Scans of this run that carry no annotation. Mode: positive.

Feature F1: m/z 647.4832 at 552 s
99.082 , 5; 101.096 , 15; 115.077 , 17; 115.112 , 72; 116.115 , 5; 117.090 , 100; 159.140 , 7; 173.153 , 64; 175.134 , 72; 231.157 , 5; 231.195 , 9; 233.176 , 40; 234.177 , 6; 289.241 , 10; 291.218 , 14; 349.258 , 13; 465.341 , 5; 644.505 , 7

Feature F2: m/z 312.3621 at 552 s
109.100 , 7; 111.056 , 10; 191.172 , 12; 228.125 , 7; 244.148 , 4; 258.119 , 11; 273.141 , 7; 312.362 , 100

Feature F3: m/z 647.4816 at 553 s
101.096 , 12; 115.076 , 12; 115.112 , 67; 116.115 , 5; 117.091 , 100; 118.096 , 5; 157.124 , 6; 159.138 , 6; 173.154 , 88; 174.157 , 8; 175.134 , 74; 176.136 , 10; 231.195 , 17; 233.175 , 44; 234.175 , 5; 291.217 , 18; 349.257 , 9; 407.312 , 6

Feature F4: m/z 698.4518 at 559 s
101.092 , 10; 115.109 , 11; 117.093 , 8; 151.122 , 9; 213.161 , 7; 228.121 , 12; 273.274 , 6; 294.268 , 7; 317.112 , 8; 503.297 , 7; 544.378 , 6; 634.943 , 7; 669.463 , 87; 669.968 , 100; 670.475 , 31; 670.981 , 21; 671.233 , 7; 686.421 , 7

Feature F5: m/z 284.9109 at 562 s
115.963 , 18; 202.861 , 12; 215.889 , 41; 220.869 , 16; 225.092 , 27; 228.120 , 100; 230.839 , 18; 235.889 , 16; 238.885 , 19; 243.884 , 43; 243.950 , 16; 244.860 , 15; 245.994 , 19; 248.001 , 17; 261.896 , 43; 262.910 , 19; 279.898 , 9; 283.275 , 21

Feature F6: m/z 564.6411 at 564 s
173.150 , 11; 226.933 , 7; 228.120 , 23; 249.221 , 7; 282.276 , 43; 283.268 , 7; 299.301 , 12; 310.301 , 13; 311.308 , 11; 344.012 , 11; 345.049 , 7; 352.135 , 10; 366.063 , 6; 514.187 , 8; 521.799 , 8; 522.962 , 7; 531.784 , 12; 564.648 , 100

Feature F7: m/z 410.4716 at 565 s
151.097 , 13; 177.171 , 13; 228.268 , 12; 243.878 , 10; 269.950 , 10; 291.930 , 12; 347.225 , 3; 364.984 , 11; 370.040 , 11; 381.987 , 8; 389.983 , 15; 391.992 , 11; 410.468 , 100

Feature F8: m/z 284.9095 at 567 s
174.854 , 28; 189.161 , 17; 215.886 , 45; 216.880 , 23; 217.893 , 17; 228.124 , 72; 230.874 , 61; 241.919 , 49; 243.889 , 44; 244.870 , 18; 245.885 , 45; 253.915 , 28; 256.104 , 21; 260.908 , 11; 261.891 , 100; 262.894 , 12; 275.035 , 8; 283.274 , 20

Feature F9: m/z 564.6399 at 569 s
169.195 , 7; 230.130 , 5; 282.279 , 20; 299.305 , 8; 309.279 , 7; 310.289 , 6; 310.317 , 7; 310.344 , 4; 311.304 , 6; 313.196 , 7; 327.340 , 5; 329.363 , 6; 343.991 , 5; 355.980 , 8; 413.974 , 7; 441.986 , 6; 562.302 , 5; 564.641 , 100

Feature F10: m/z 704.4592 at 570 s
115.114 , 44; 117.090 , 62; 173.154 , 100; 174.156 , 47; 191.021 , 25; 231.192 , 24; 257.109 , 22; 291.214 , 24; 307.089 , 23; 308.299 , 22; 349.255 , 29; 405.169 , 23; 449.301 , 24; 463.365 , 37; 700.494 , 28; 700.994 , 61; 702.628 , 33; 704.456 , 49

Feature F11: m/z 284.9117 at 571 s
96.919 , 41; 115.972 , 42; 175.079 , 36; 202.860 , 32; 203.025 , 33; 210.887 , 51; 210.910 , 28; 226.182 , 29; 228.121 , 63; 230.869 , 40; 239.874 , 44; 243.887 , 99; 244.881 , 38; 261.899 , 100; 262.898 , 27; 263.911 , 32; 283.021 , 28; 284.913 , 32

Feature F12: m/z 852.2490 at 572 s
223.066 , 17; 281.051 , 31; 285.009 , 24; 341.018 , 26; 355.067 , 100; 356.073 , 29; 357.075 , 20; 359.027 , 15; 371.100 , 53; 372.101 , 15; 373.078 , 11; 430.094 , 10; 446.118 , 11; 447.116 , 11; 698.475 , 20; 808.001 , 23; 850.257 , 18; 852.239 , 13

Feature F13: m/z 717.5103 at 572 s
81.032 , 24; 115.112 , 100; 117.094 , 27; 173.151 , 76; 175.134 , 18; 186.123 , 15; 231.193 , 36; 269.720 , 13; 291.236 , 16; 349.259 , 30; 371.236 , 22; 383.157 , 12; 406.326 , 19; 463.360 , 14; 475.855 , 14; 542.382 , 13; 687.484 , 13; 689.007 , 13

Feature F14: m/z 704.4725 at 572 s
115.112 , 52; 117.091 , 86; 159.134 , 37; 175.132 , 39; 233.186 , 44; 247.048 , 47; 307.101 , 48; 347.243 , 35; 357.065 , 44; 359.012 , 44; 388.990 , 37; 427.979 , 36; 482.236 , 46; 491.161 , 45; 590.925 , 46; 700.982 , 100; 702.651 , 58; 704.473 , 61

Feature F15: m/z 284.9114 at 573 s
85.098 , 39; 125.087 , 33; 171.161 , 23; 174.878 , 19; 196.877 , 27; 202.870 , 36; 203.874 , 26; 215.121 , 26; 220.867 , 34; 228.116 , 75; 230.869 , 46; 243.866 , 29; 243.890 , 58; 245.881 , 23; 256.919 , 28; 261.894 , 100; 263.901 , 20; 279.905 , 23

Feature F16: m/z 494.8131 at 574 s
130.048 , 28; 164.870 , 41; 212.893 , 27; 228.119 , 35; 245.800 , 44; 274.812 , 59; 305.807 , 37; 307.804 , 51; 316.790 , 27; 318.788 , 66; 349.005 , 35; 363.965 , 28; 451.778 , 30; 471.811 , 37; 472.803 , 31; 489.805 , 100; 492.549 , 72; 492.823 , 30

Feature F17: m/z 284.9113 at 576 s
116.972 , 17; 188.870 , 25; 215.882 , 38; 217.884 , 28; 217.912 , 32; 228.120 , 100; 230.145 , 22; 230.866 , 34; 232.855 , 27; 242.105 , 29; 243.883 , 75; 245.892 , 20; 251.916 , 37; 261.900 , 41; 262.047 , 15; 263.891 , 40; 280.904 , 19; 281.920 , 23

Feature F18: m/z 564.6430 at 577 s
95.104 , 12; 209.135 , 8; 266.089 , 11; 281.295 , 13; 281.313 , 13; 282.276 , 39; 299.306 , 13; 310.302 , 24; 310.336 , 11; 313.199 , 7; 318.887 , 5; 365.201 , 6; 387.988 , 8; 397.374 , 8; 407.112 , 6; 414.864 , 8; 562.121 , 6; 564.647 , 100

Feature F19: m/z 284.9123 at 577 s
126.959 , 10; 156.044 , 12; 199.892 , 7; 215.891 , 27; 217.884 , 25; 220.868 , 29; 228.125 , 100; 230.029 , 15; 231.866 , 15; 232.866 , 6; 233.893 , 21; 235.894 , 10; 238.881 , 11; 243.887 , 24; 245.899 , 11; 261.890 , 18; 261.929 , 13; 263.019 , 7

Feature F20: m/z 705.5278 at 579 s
99.080 , 10; 101.095 , 7; 115.077 , 18; 115.111 , 53; 116.115 , 13; 117.091 , 75; 118.094 , 10; 173.153 , 100; 174.155 , 19; 175.133 , 81; 231.190 , 23; 233.176 , 43; 234.179 , 6; 291.224 , 14; 292.229 , 7; 349.260 , 13; 465.349 , 10; 703.551 , 7

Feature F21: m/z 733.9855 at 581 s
97.017 , 30; 115.114 , 31; 117.088 , 85; 173.150 , 94; 175.127 , 32; 231.193 , 48; 232.204 , 45; 233.174 , 40; 247.048 , 40; 313.316 , 29; 319.794 , 31; 349.135 , 34; 589.493 , 33; 624.414 , 34; 653.358 , 36; 689.991 , 28; 695.006 , 29; 733.976 , 100

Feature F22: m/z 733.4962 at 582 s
115.109 , 27; 117.090 , 64; 173.151 , 41; 175.143 , 19; 211.012 , 18; 233.175 , 23; 241.121 , 21; 249.061 , 66; 289.238 , 25; 305.085 , 33; 307.104 , 23; 378.282 , 17; 463.328 , 20; 584.885 , 23; 729.516 , 100; 730.010 , 67; 730.511 , 30; 731.456 , 19

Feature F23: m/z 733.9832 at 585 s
102.100 , 24; 115.109 , 35; 117.092 , 35; 129.984 , 22; 173.157 , 100; 189.004 , 59; 191.018 , 37; 228.126 , 35; 232.187 , 24; 233.178 , 61; 247.052 , 29; 291.221 , 25; 349.254 , 32; 365.155 , 28; 597.344 , 23; 730.477 , 35; 730.521 , 29; 733.984 , 60

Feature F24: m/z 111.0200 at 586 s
88.002 , 91; 98.012 , 68; 106.911 , 43; 111.019 , 100

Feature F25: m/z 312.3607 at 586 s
123.017 , 12; 228.118 , 3; 229.143 , 12; 231.971 , 7; 256.026 , 8; 310.314 , 19; 312.358 , 100

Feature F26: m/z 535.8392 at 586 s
233.072 , 20; 243.812 , 22; 246.813 , 26; 254.247 , 26; 274.806 , 44; 281.297 , 33; 282.288 , 41; 299.300 , 21; 307.801 , 20; 318.790 , 37; 336.799 , 24; 363.792 , 94; 451.786 , 20; 453.787 , 57; 469.809 , 30; 471.797 , 100; 489.802 , 100; 512.813 , 27

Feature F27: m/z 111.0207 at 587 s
83.996 , 37; 97.013 , 34; 99.918 , 7; 111.021 , 100

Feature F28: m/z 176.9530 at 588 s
118.969 , 27; 135.927 , 100; 149.107 , 23; 153.939 , 72; 176.954 , 71

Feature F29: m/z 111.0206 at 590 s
87.002 , 24; 98.961 , 18; 100.015 , 25; 111.021 , 100

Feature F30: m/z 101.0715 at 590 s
100.077 , 20; 101.071 , 100

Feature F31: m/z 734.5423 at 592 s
101.092 , 17; 115.112 , 96; 117.090 , 100; 159.148 , 21; 173.117 , 14; 173.155 , 90; 175.131 , 39; 228.113 , 16; 231.199 , 20; 233.175 , 66; 247.093 , 19; 251.191 , 17; 349.260 , 25; 465.336 , 16; 553.357 , 15; 639.498 , 20; 730.998 , 15; 732.500 , 17

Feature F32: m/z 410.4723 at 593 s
107.965 , 2; 146.043 , 1; 188.031 , 2; 192.136 , 4; 195.127 , 3; 212.241 , 3; 228.271 , 11; 242.280 , 2; 243.286 , 3; 300.901 , 3; 330.144 , 4; 367.808 , 2; 368.888 , 1; 408.408 , 2; 410.471 , 100

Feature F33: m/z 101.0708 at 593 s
100.076 , 10; 100.115 , 21; 101.071 , 100

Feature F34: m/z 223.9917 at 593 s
95.083 , 6; 137.963 , 29; 138.970 , 26; 139.973 , 16; 152.107 , 17; 155.977 , 13; 164.081 , 10; 169.940 , 9; 182.963 , 17; 196.108 , 4; 198.101 , 12; 200.974 , 100; 202.980 , 15; 202.997 , 13; 207.031 , 5; 208.995 , 7; 219.129 , 17; 223.990 , 14

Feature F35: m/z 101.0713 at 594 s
100.113 , 6; 101.071 , 100; 101.102 , 13

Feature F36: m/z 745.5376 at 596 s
81.032 , 30; 115.111 , 57; 157.126 , 30; 158.967 , 27; 165.085 , 35; 173.151 , 100; 214.157 , 62; 216.921 , 45; 226.955 , 83; 231.190 , 44; 272.196 , 39; 301.226 , 32; 330.741 , 38; 344.872 , 27; 487.346 , 40; 606.793 , 35; 725.822 , 28; 742.486 , 36

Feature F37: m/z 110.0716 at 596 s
98.021 , 5; 98.948 , 4; 110.072 , 100

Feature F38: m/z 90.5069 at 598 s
79.001 , 28; 79.016 , 10; 79.996 , 15; 81.937 , 9; 83.997 , 22; 84.947 , 6; 87.004 , 27; 88.005 , 100; 88.021 , 27; 89.004 , 13

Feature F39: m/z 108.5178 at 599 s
77.997 , 13; 82.001 , 14; 82.996 , 18; 86.005 , 9; 87.003 , 60; 97.010 , 11; 98.014 , 100; 99.946 , 8; 100.012 , 10

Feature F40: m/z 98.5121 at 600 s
74.932 , 5; 77.998 , 15; 78.997 , 17; 82.996 , 13; 83.887 , 8; 83.997 , 15; 87.005 , 100; 88.004 , 9; 90.007 , 19; 96.010 , 7; 97.010 , 15

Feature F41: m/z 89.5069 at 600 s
74.935 , 3; 77.999 , 35; 78.997 , 9; 79.019 , 5; 79.998 , 6; 81.938 , 4; 82.997 , 7; 86.006 , 5; 87.003 , 100

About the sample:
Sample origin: Homo sapiens
Mass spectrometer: maXis
Preparation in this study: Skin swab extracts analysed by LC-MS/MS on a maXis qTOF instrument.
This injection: material: skin swab extract
Dataset: skin swabs
